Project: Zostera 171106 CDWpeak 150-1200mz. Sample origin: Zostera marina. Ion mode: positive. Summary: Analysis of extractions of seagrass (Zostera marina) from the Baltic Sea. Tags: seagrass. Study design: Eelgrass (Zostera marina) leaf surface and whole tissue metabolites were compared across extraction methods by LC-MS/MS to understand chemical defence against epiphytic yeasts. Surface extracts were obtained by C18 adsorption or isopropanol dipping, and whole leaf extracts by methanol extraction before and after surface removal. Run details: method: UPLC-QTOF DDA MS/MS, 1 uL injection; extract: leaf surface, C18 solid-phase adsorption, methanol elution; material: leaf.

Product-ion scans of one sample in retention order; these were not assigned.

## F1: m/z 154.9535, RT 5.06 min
m/e;rel_int
153.0731;100

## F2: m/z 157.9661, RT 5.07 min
m/e;rel_int
154.9671;100

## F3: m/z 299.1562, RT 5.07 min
m/e;rel_int
281.1904;85
281.1476;49
263.1809;35
262.0579;34
258.8892;100
258.0588;32
258.0481;33
257.0978;57
243.0800;50
239.8866;29
218.8594;30
217.8649;37
209.0951;34
157.1051;31

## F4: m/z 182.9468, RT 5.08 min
m/e;rel_int
181.0916;50
167.0504;50
166.9854;74
166.9768;50
166.0372;72
165.0516;98
163.0443;100
153.9949;71
153.0200;47

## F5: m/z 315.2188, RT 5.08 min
m/e;rel_int
300.2167;7
299.2062;19
299.1956;13
281.1860;16
270.1325;7
258.8661;8
255.1601;9
255.1499;9
236.8439;8
236.8323;20
234.8895;7
213.2015;9
212.2011;100
185.1363;8

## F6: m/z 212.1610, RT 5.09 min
m/e;rel_int
174.9549;29
173.9793;3
173.9601;5
173.9510;3
172.9763;52
172.9557;100
172.0061;3
171.9846;3
170.9844;3
170.9751;2
170.9652;2
170.9564;3
169.9773;23
155.9762;3

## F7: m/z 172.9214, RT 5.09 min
m/e;rel_int
169.9048;6
165.0319;11
159.1190;8
159.0039;5
158.9552;11
158.0954;7
158.0045;100
157.9739;5
156.0879;8
156.0103;5
155.0899;7
155.0766;5
155.0644;5

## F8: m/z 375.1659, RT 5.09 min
m/e;rel_int
375.1678;94
317.8105;54
295.9657;46
261.2182;40
260.8969;41
256.8812;47
256.2049;47
255.1902;41
252.9368;64
248.0355;42
207.0967;79
199.1389;46
199.1319;100
169.1309;62

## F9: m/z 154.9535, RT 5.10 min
m/e;rel_int
152.0513;100

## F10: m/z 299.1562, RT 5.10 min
m/e;rel_int
281.1884;100
281.1317;34
263.1806;47
258.1085;36
243.1406;28
225.1313;43
219.9067;42
218.8643;35
217.8713;60
217.8517;50
195.1280;35
185.1278;51
170.8638;39
157.1009;34

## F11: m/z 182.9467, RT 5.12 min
m/e;rel_int
176.1360;41
173.0222;44
167.0135;63
159.1185;47
157.1336;90
157.0528;100
155.0860;47
153.0581;59

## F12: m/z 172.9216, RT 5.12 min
m/e;rel_int
170.8315;9
164.9236;4
162.0963;5
159.1086;4
159.0795;13
158.9657;5
158.0027;100
156.9677;8
156.0815;8
155.0788;4
155.0710;5

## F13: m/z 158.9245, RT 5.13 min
m/e;rel_int
159.1664;1
159.1526;2
159.1260;5
159.1164;9
159.1075;4
159.0967;13
159.0778;4
159.0088;3
158.1571;5
158.1496;4
158.0958;100
158.0425;2
158.0044;37
157.9935;8

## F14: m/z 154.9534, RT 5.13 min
m/e;rel_int
153.0815;100

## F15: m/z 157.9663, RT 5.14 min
m/e;rel_int
158.1540;9
158.1245;4
158.0960;100
158.0356;2
158.0076;12
158.0004;37
157.1020;6
157.0849;2
157.0660;1
157.0562;1
157.0446;1
157.0085;3
156.9874;2

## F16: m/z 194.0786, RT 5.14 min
m/e;rel_int
179.9946;6
156.9673;25
155.9731;100
155.9603;15
154.9890;95
154.9682;48
154.9566;20
153.9579;10
153.9471;5
153.0011;7
152.9718;9
152.9613;8
152.0426;6
151.9799;55

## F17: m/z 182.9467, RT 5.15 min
m/e;rel_int
169.0586;32
168.1468;33
167.0070;39
165.0538;30
165.0452;42
164.1072;39
155.0848;33
152.8642;61
151.0774;100

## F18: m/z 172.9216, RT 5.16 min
m/e;rel_int
159.0988;4
158.9605;6
158.0013;100
156.1115;4
155.9692;4
155.0617;10
153.0547;7

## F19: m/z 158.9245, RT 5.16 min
m/e;rel_int
159.1132;19
159.0959;10
159.0817;3
159.0696;4
159.0048;1
158.9632;4
158.9557;2
158.1552;5
158.1470;7
158.1201;3
158.0964;100
158.0887;46
158.0024;59

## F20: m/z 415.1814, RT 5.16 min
m/e;rel_int
377.3246;37
377.1718;16
376.3121;14
357.1243;14
354.3063;14
347.2469;16
329.0106;21
307.0988;14
302.0172;16
284.8462;15
260.9409;20
258.2512;16
199.1454;32
199.1310;100

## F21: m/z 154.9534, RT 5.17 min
m/e;rel_int
155.1568;7
155.1441;8
155.1259;12
155.1110;9
155.1026;4
155.0839;9
154.9864;100
154.1590;5
154.1178;9
154.0642;6
154.0447;4
154.0185;4
153.9951;13
153.9648;5

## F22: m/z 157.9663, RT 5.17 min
m/e;rel_int
158.2011;2
158.1546;6
158.1429;1
158.0966;100
158.0022;40
157.1387;1
157.1060;2
157.0970;4
157.0856;1
157.0767;1
157.0616;1
157.0081;1
156.9865;1

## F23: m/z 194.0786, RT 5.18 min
m/e;rel_int
181.1615;31
181.1529;14
163.1451;34
156.9652;25
155.9735;100
154.9886;85
154.9720;22
154.9629;30
153.9658;15
153.9561;13
152.9635;10
152.9538;11
151.9791;41
151.9501;16

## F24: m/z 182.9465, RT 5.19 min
m/e;rel_int
165.1250;53
165.0535;100
159.9677;95
159.0761;51

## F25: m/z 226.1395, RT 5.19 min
m/e;rel_int
209.1730;13
209.1493;3
208.1689;100
198.1805;2
186.9564;10
184.9853;3
184.0281;3
181.1797;5
181.1677;3
181.1551;4
180.1739;39
173.1311;4
163.1465;8

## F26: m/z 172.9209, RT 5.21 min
m/e;rel_int
170.8289;7
169.9549;4
161.0454;3
159.0048;11
158.9656;5
158.0015;100
154.9697;5
154.0680;4

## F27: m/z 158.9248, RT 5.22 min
m/e;rel_int
157.0898;100

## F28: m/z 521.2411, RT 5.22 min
m/e;rel_int
505.2808;5
504.2985;6
504.2778;15
503.2846;100
447.1160;3
446.9089;3
349.1685;3
347.3132;3
282.0532;3
237.9347;3
199.1299;35
185.0476;2

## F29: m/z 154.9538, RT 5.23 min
m/e;rel_int
155.1459;8
155.1264;8
155.0868;7
155.0716;26
154.9911;100
154.9839;50
154.1566;16
154.1256;16
154.0746;19
154.0642;7
154.0397;7
153.9969;15
153.9737;8
153.9624;23

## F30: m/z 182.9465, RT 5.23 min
m/e;rel_int
170.1120;64
169.8147;58
167.9690;42
165.9843;44
165.0504;81
158.1092;40
157.1059;82
155.0839;61
153.0914;100

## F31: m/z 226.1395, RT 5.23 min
m/e;rel_int
208.1721;38
188.0499;10
188.0235;10
187.9881;9
186.9846;23
186.9548;100
185.0023;13
184.9873;22
184.9654;15
184.0280;13
183.9610;28
183.9341;15
166.9632;27
153.9593;11

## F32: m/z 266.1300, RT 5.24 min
m/e;rel_int
266.1310;20
260.1290;13
249.1812;16
249.1479;74
229.0968;15
228.9137;18
228.2297;20
228.0530;17
225.9141;16
224.0354;15
223.9036;14
186.0274;14
185.8853;18
184.0253;100

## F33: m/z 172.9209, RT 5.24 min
m/e;rel_int
159.1128;9
159.0238;5
159.0013;4
158.9648;9
158.9528;9
158.0958;6
158.0012;100
156.1343;9
154.0567;5
152.9709;8

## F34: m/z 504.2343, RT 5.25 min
m/e;rel_int
199.1332;100
183.1395;5

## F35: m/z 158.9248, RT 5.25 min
m/e;rel_int
155.0491;100

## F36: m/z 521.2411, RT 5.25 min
m/e;rel_int
521.2483;29
504.2658;20
503.2831;100
481.1242;10
434.0765;10
424.7564;12
354.2132;11
353.2294;20
349.1630;11
302.9021;11
290.1018;10
282.9615;9
234.9046;11
199.1328;87

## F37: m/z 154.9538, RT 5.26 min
m/e;rel_int
153.0765;100

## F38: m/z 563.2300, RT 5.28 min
m/e;rel_int
548.3483;5
548.3140;26
548.1411;5
547.3319;33
547.3105;100
547.2430;6
484.1425;5
411.0990;4
409.1774;4
390.1665;5
350.1089;7
314.0902;4
250.8654;5
227.1483;6

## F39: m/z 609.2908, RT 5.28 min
m/e;rel_int
593.3393;3
592.3561;16
592.3301;9
591.3359;100
449.8661;4
356.0862;4

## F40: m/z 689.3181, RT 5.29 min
m/e;rel_int
604.9757;100
590.8771;43
579.8953;53
536.1264;53
511.7463;45
501.8532;49
493.5937;43
457.1678;69
358.7519;51
248.8785;51
207.1209;41
200.1291;55
199.1335;41
181.0630;41

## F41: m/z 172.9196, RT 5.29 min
m/e;rel_int
159.0038;9
158.9667;6
158.9606;13
158.0367;5
158.0023;100
157.9786;6
154.9921;3
154.9615;3

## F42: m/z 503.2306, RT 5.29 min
m/e;rel_int
425.1710;10
425.1584;10
422.1472;28
421.1496;10
419.8979;10
390.8590;12
386.7723;14
381.1164;11
376.0073;11
372.6790;12
331.1899;10
199.1339;100
181.1279;10
156.9735;11

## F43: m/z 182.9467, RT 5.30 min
m/e;rel_int
178.9868;64
171.9981;30
168.1486;31
167.1479;100
167.1389;87
166.9768;36
165.0609;60
159.1992;37
155.0850;59

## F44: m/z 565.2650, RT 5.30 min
m/e;rel_int
549.3246;13
549.2811;11
548.3249;13
548.3002;10
547.3136;100
547.2933;18
511.4318;11
453.7789;11
441.7932;21
437.2448;10
358.9703;11
355.0682;14
199.1447;27
199.1331;18

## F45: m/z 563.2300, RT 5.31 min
m/e;rel_int
547.3292;66
547.3005;100
504.1974;16
492.2421;20
472.0047;17
468.4243;27
461.0491;13
430.2840;15
427.7787;13
392.7091;20
327.1781;19
321.0360;28
285.1089;13
277.0042;13

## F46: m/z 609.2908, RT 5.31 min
m/e;rel_int
609.2843;15
598.6442;7
594.3492;5
593.3439;7
592.3448;36
591.3806;5
591.3389;100
442.7795;4
409.1669;7
397.7418;9
356.0547;4
323.0434;4
281.0562;4
267.0143;5

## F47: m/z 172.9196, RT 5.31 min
m/e;rel_int
169.8468;5
159.0830;4
159.0736;5
158.0031;100
154.0014;5

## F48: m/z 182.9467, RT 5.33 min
m/e;rel_int
171.0755;42
166.9762;44
166.0957;49
158.1176;42
151.0750;100

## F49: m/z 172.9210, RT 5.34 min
m/e;rel_int
158.0956;10
158.0106;25
157.9980;100
157.9770;7
156.0223;7
154.9940;7

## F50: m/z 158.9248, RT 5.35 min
m/e;rel_int
156.0892;100

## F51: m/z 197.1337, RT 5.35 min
m/e;rel_int
197.1327;2
160.0543;3
159.9605;3
159.0057;2
158.9972;3
158.9605;96
158.0016;100
156.9801;3
156.9655;4
155.9724;35
154.9953;2
154.9892;6
154.9655;13

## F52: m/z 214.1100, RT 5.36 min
m/e;rel_int
199.9903;3
185.1347;3
177.0625;3
177.0113;2
176.9532;3
174.9547;45
173.9581;11
172.9772;54
172.9571;100
158.9640;4
157.9805;2
157.0492;3
156.0882;2

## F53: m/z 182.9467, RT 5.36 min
m/e;rel_int
181.1047;30
157.1017;17
155.0901;100
154.0733;30
153.9574;31
153.0132;25

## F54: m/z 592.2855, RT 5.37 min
m/e;rel_int
498.6978;16
483.5576;19
471.1409;28
399.7820;22
391.1808;26
389.6685;17
375.1663;24
375.0317;17
362.7974;17
349.2627;38
242.9868;17
199.1358;100
199.1236;27
156.0696;20

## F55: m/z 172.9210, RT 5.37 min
m/e;rel_int
168.8735;8
160.1127;7
159.0026;6
158.0022;100
157.9937;25
155.1060;6

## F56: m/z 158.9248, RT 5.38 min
m/e;rel_int
159.1256;2
159.1176;13
159.1018;13
159.0876;5
159.0747;4
158.9936;1
158.9663;7
158.9581;5
158.1555;9
158.1201;1
158.0955;100
158.0670;1
158.0038;37

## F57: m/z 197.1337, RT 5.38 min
m/e;rel_int
159.9662;3
159.0038;2
158.9604;100
158.0019;84
156.9857;2
156.9675;6
155.9733;23
154.9905;8
154.9657;9

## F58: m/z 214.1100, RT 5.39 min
m/e;rel_int
177.1574;2
177.0096;3
175.9574;5
175.9464;2
174.9750;3
174.9536;38
173.9768;5
173.9622;3
173.9529;9
172.9763;58
172.9569;100
171.9629;7
159.0908;2
154.9659;4

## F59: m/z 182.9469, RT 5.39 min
m/e;rel_int
172.0927;61
165.0936;72
158.9644;55
157.1018;82
155.0867;78
151.0727;100

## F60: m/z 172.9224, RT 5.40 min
m/e;rel_int
162.9093;7
158.0039;100
156.1514;6
156.1299;8
155.0433;7
154.9628;12
151.9511;12

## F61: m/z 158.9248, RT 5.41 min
m/e;rel_int
156.0934;100

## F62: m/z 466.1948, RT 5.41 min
m/e;rel_int
466.1911;54
449.2932;100
423.9943;27
380.9551;31
339.1457;42
338.9752;36
337.1581;58
333.1041;25
326.2990;57
295.9979;34
294.2020;46
291.0690;35
196.1745;26
185.0085;25

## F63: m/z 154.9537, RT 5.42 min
m/e;rel_int
152.0575;100

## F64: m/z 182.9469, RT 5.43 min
m/e;rel_int
181.0089;47
161.0660;100
154.0676;58

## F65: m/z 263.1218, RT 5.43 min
m/e;rel_int
263.1238;58
226.0321;23
223.9068;100
218.1709;16
208.0451;25
207.1349;54
207.1253;17
205.1282;48
192.9498;20
185.0102;18
184.0263;67
183.0293;16
165.9059;26
164.0721;16

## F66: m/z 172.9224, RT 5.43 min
m/e;rel_int
164.8773;5
159.1093;9
159.1026;11
159.0817;10
158.9663;6
158.9554;7
158.0025;100
157.1043;9
157.0640;7
156.9632;4
156.0246;5
155.1105;6
153.0888;5
153.0293;4

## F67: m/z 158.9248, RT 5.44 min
m/e;rel_int
156.9577;100

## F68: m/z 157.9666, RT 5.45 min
m/e;rel_int
155.1289;100

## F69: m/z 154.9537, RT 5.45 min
m/e;rel_int
155.1408;5
155.1306;5
155.1235;5
155.1044;14
155.0855;19
155.0726;27
154.9902;100
154.9677;5
154.9594;8
154.1570;5
154.1282;8
154.0879;6
154.0689;11
154.0021;6

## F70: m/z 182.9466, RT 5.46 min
m/e;rel_int
166.0609;66
164.0794;66
161.1592;100

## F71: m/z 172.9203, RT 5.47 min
m/e;rel_int
159.1149;6
159.1045;3
159.0048;3
158.0955;6
158.0018;100
157.0893;2
155.1045;3
155.0865;7
154.9747;3
154.9679;3
153.0423;3

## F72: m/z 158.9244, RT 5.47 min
m/e;rel_int
155.1323;100

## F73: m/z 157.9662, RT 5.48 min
m/e;rel_int
156.0832;100

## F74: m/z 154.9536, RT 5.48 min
m/e;rel_int
155.1577;6
155.1306;3
155.1240;3
155.1090;15
155.0854;11
155.0768;6
155.0700;5
155.0437;4
154.9890;100
154.1549;3
154.1337;9
154.0701;3
154.0007;10
153.9940;5

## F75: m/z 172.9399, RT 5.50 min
m/e;rel_int
159.0065;3
158.9524;3
158.0029;100
157.9734;3
157.1395;4
155.9801;3
155.1195;4
155.1044;4

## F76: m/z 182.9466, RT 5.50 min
m/e;rel_int
165.0535;100
163.0394;42
155.1018;59
151.0774;69

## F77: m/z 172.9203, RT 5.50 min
m/e;rel_int
162.9906;7
161.0988;5
158.0030;100
157.0966;15
155.9906;9
155.9665;3
149.9662;3

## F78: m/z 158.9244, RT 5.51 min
m/e;rel_int
157.0917;67
156.0806;100

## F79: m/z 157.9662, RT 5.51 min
m/e;rel_int
158.1568;18
158.1477;5
158.1275;2
158.0962;100
158.0725;1
158.0442;1
158.0030;36
157.1139;1
157.1041;4
157.0885;7
157.0817;2
157.0726;1
157.0643;1
157.0088;1

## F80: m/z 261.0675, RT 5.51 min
m/e;rel_int
231.9504;24
227.1750;13
224.0045;14
223.9141;34
223.9034;100
222.9429;17
222.8902;14
221.1564;24
221.1115;13
219.1551;13
217.0554;35
179.0553;14
177.0879;27
151.9281;15

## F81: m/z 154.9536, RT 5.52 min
m/e;rel_int
152.9980;86
152.9510;100

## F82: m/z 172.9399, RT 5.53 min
m/e;rel_int
158.0948;7
158.0017;100
157.0995;6
155.9643;13
154.9753;6
154.0788;16
154.0148;6

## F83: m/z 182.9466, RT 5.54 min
m/e;rel_int
178.9930;91
168.9814;100

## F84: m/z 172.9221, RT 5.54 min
m/e;rel_int
159.0942;4
159.0762;6
158.0991;3
158.0028;100
157.9684;7
157.1036;4
155.9725;4
155.1088;4
155.0857;4
154.9707;5

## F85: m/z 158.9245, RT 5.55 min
m/e;rel_int
157.0865;100

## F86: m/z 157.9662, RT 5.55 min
m/e;rel_int
158.1541;13
158.0965;100
158.0030;36
157.1050;2
157.0828;2
157.0626;1
157.0481;1
157.0076;2
156.9960;1

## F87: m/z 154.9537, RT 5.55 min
m/e;rel_int
153.0683;100

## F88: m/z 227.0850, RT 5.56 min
m/e;rel_int
193.1625;7
193.1521;8
193.0883;5
189.9765;14
189.9687;18
189.9349;7
187.0305;7
186.9834;13
186.9577;100
185.9901;8
185.0176;8
184.9934;5
180.1799;7
154.9627;5

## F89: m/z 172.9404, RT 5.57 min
m/e;rel_int
163.1313;5
159.1161;4
159.1035;7
158.9610;4
158.0372;4
158.0019;100
156.1185;8
155.9715;5
155.0848;4
154.0828;4

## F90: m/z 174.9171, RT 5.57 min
m/e;rel_int
172.1104;7
160.0887;7
160.0088;9
159.0966;17
159.0824;19
158.0948;8
158.0080;55
158.0022;100
155.0863;8
154.0973;12

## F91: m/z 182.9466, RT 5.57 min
m/e;rel_int
168.0027;64
165.1340;39
165.0883;43
165.0746;40
157.9762;46
151.0708;100
